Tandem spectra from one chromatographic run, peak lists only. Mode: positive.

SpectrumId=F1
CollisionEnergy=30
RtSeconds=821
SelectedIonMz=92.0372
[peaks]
    m/z 52.0186: 100
    m/z 89.0023: 37
    m/z 92.0369: 17

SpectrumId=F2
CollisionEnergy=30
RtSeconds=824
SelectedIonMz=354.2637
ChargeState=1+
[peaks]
    m/z 53.3730: 4
    m/z 55.0359: 4
    m/z 99.6497: 4
    m/z 99.6952: 5
    m/z 106.7603: 4
    m/z 204.4218: 4
    m/z 220.6062: 4
    m/z 336.2542: 29
    m/z 354.2639: 100

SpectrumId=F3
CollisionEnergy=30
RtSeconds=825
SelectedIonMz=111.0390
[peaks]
    m/z 78.9992: 35
    m/z 88.0045: 100
    m/z 97.0093: 11

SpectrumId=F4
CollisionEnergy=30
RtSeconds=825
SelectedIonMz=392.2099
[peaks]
    m/z 55.0545: 35
    m/z 67.0544: 33
    m/z 71.0853: 34
    m/z 81.0704: 33
    m/z 93.0706: 43
    m/z 95.0855: 39
    m/z 147.1169: 35
    m/z 149.0236: 86
    m/z 150.0267: 91
    m/z 167.0341: 39
    m/z 228.1329: 35
    m/z 236.1232: 36
    m/z 257.1907: 44
    m/z 275.2010: 100
    m/z 318.0693: 33
    m/z 357.1731: 94

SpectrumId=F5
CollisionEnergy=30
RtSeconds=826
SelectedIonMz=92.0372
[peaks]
    m/z 52.0185: 100
    m/z 65.0262: 25
    m/z 82.0129: 19
    m/z 89.0023: 50

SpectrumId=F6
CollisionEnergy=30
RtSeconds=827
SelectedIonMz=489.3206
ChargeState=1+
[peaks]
    m/z 81.0701: 24
    m/z 95.0853: 27
    m/z 110.9908: 26
    m/z 453.3039: 33
    m/z 489.3148: 100

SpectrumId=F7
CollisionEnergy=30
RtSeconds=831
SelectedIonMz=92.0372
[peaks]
    m/z 52.0186: 100
    m/z 86.6590: 13
    m/z 88.4759: 13
    m/z 89.0025: 54
    m/z 92.0373: 18

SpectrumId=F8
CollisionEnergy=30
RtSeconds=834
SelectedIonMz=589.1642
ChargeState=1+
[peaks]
    m/z 58.9036: 1
    m/z 139.0692: 1
    m/z 212.9446: 1
    m/z 258.1470: 1
    m/z 265.9711: 1
    m/z 471.1386: 3
    m/z 530.1516: 26
    m/z 589.1646: 100

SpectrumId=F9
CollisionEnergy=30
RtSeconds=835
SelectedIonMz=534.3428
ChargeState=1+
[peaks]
    m/z 108.0327: 6
    m/z 119.0851: 6
    m/z 175.1478: 19
    m/z 217.1588: 15
    m/z 219.1387: 10
    m/z 237.1478: 41
    m/z 393.2079: 6
    m/z 411.2184: 31
    m/z 429.2311: 35
    m/z 447.2422: 100
    m/z 453.2997: 14
    m/z 463.2732: 8
    m/z 465.2523: 66
    m/z 471.3090: 7
    m/z 493.2468: 23
    m/z 511.2550: 22
    m/z 517.3148: 32

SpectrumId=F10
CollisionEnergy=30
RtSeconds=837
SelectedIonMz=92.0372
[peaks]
    m/z 51.7284: 14
    m/z 52.0186: 100
    m/z 89.0025: 49

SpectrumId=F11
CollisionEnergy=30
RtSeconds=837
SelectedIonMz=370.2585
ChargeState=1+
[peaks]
    m/z 81.0703: 51
    m/z 93.0702: 44
    m/z 105.0697: 43
    m/z 117.0702: 44
    m/z 119.0861: 46
    m/z 129.0702: 43
    m/z 131.0861: 67
    m/z 143.0863: 39
    m/z 145.1014: 58
    m/z 157.1015: 38
    m/z 159.1169: 38
    m/z 171.1170: 38
    m/z 183.1167: 38
    m/z 210.1086: 37
    m/z 219.1377: 48
    m/z 299.2002: 47
    m/z 352.2476: 57
    m/z 370.2633: 100

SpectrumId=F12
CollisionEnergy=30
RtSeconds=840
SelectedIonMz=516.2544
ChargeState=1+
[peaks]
    m/z 107.9667: 100
    m/z 113.0869: 20
    m/z 126.0219: 61
    m/z 248.2431: 19
    m/z 338.2572: 28
    m/z 463.2726: 80
    m/z 481.2826: 82
    m/z 499.2903: 66

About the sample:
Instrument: Thermo Q Exactive Orbitrap
This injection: run type: pooled QC; material: Feces; chromatography: Reversed phase; Thermo Hypersil GOLD aQ (100 x 2.1mm,1.9um)
Project: An anaerobic pathogen operates oxidative metabolism to colonize the inflamed intestine
Accession: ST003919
